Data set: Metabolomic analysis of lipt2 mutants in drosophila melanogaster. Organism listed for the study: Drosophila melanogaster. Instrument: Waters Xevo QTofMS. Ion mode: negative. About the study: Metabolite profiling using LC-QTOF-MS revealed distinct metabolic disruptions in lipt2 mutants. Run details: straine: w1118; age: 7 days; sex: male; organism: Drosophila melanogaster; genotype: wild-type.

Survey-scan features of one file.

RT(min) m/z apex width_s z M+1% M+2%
4.85 169.008 1.0e1 6 - - -
4.85 118.971 7.4e0 7 - - -
4.86 105.021 9.1e0 5 - - -
4.87 197.809 1.7e1 10 - - -
4.87 162.933 9.1e0 6 - - -
4.87 269.090 6.1e0 5 - - -
4.89 89.025 1.6e1 13 - - -
4.90 103.038 3.0e0 5 - - -
4.91 142.022 1.4e1 5 - - -
4.91 180.853 6.7e0 6 - - -
4.91 162.839 3.0e0 4 - - -
4.92 157.995 2.5e1 18 - - -
4.92 89.022 1.1e1 8 - - -
4.92 199.803 1.0e1 4 - - -
4.92 101.928 5.1e0 5 - - -
4.92 179.051 3.0e0 4 - - -
4.92 147.070 2.0e0 5 - - -
4.93 120.928 9.1e0 9 - - -
4.93 192.962 7.1e0 4 - - -
4.93 144.919 5.1e0 3 - - -
4.94 116.927 2.4e1 22 - - -
4.94 118.925 2.1e1 13 - - -
4.94 104.951 4.1e0 7 - - -
4.94 100.004 2.0e0 7 - - -
4.96 257.818 5.1e0 9 - - -
4.97 60.018 7.2e0 11 - - -
4.97 125.038 6.1e0 6 - - -
4.98 181.068 1.8e1 12 - - -
4.98 195.809 1.6e1 8 - - -
4.98 170.079 3.0e0 6 - - -
4.99 108.902 3.0e1 34 - - -
4.99 136.888 1.4e1 5 - - -
4.99 141.926 3.0e0 7 - - -
4.99 174.114 2.0e0 11 - - -
5.00 172.831 1.5e1 7 - - -
5.00 96.968 6.1e0 6 - - -
5.04 128.955 2.1e1 10 - - -
5.04 118.928 2.0e1 9 - - -
5.04 73.026 2.0e0 5 - - -
5.05 74.942 9.3e0 6 - - -
5.05 234.982 5.1e0 6 - - -
5.06 100.933 2.9e1 42 1 14 -
5.06 197.812 1.6e1 9 - - -
5.06 170.833 1.4e1 8 - - -
5.06 202.093 1.2e1 17 - - -
5.07 137.894 5.1e0 6 - - -
5.08 110.898 2.0e1 8 - - -
5.08 112.986 1.5e1 22 - - -
5.10 136.893 1.4e1 7 - - -
5.12 142.016 1.6e1 20 - - -
5.12 220.995 1.4e1 2 - - -
5.12 131.944 4.1e0 7 - - -
5.13 200.096 1.8e1 11 - - -
5.13 428.142 1.1e1 6 - - -
5.13 134.048 2.0e0 6 - - -
5.14 147.281 2.1e1 5 - - -
5.14 488.156 1.1e1 8 - - -
5.14 199.808 9.1e0 14 - - -
5.17 94.927 1.0e1 4 - - -
5.17 143.972 7.1e0 10 - - -
5.17 149.673 2.1e0 7 - - -
5.18 464.124 1.9e1 6 - - -
5.18 245.044 1.6e1 6 - - -
5.18 89.022 1.2e1 7 - - -
5.18 202.098 1.0e1 5 - - -
5.19 175.059 1.0e1 6 - - -
5.20 134.940 1.4e1 3 - - -
5.22 108.904 2.4e1 6 - - -
5.22 202.982 2.0e1 21 - - -
5.22 101.028 2.0e0 5 - - -
5.24 172.827 1.0e1 8 - - -
5.24 169.833 5.1e0 8 - - -
5.24 125.036 3.0e0 3 - - -
5.25 170.836 1.1e1 6 - - -
5.25 197.035 6.1e0 5 - - -
5.25 258.760 2.0e0 4 - - -
5.26 128.961 2.6e1 8 - - -
5.26 116.973 2.0e1 41 - - -
5.26 74.944 6.1e0 5 - - -
5.26 168.909 2.0e0 7 - - -
5.27 160.938 1.5e1 6 - - -
5.27 197.811 1.5e1 6 - - -
5.27 144.973 1.4e1 7 - - -
5.27 94.928 1.0e1 7 - - -
5.27 102.956 8.1e0 20 - - -
5.27 190.019 6.1e0 6 - - -
5.28 200.092 1.6e1 13 - - -
5.28 112.985 1.5e1 6 - - -
5.28 159.933 7.1e0 4 - - -
5.28 103.036 6.1e0 10 - - -
5.29 119.034 2.6e1 34 - - -
5.29 100.932 2.4e1 15 - - -
5.29 110.900 2.1e1 16 - - -
5.29 183.047 1.5e1 5 - - -
5.29 89.025 8.1e0 7 - - -
5.29 149.072 6.1e0 5 - - -
5.29 176.861 4.1e0 6 - - -
5.31 133.051 2.0e1 7 - - -
5.32 94.922 5.1e0 11 - - -
5.33 421.073 2.6e1 4 - - -
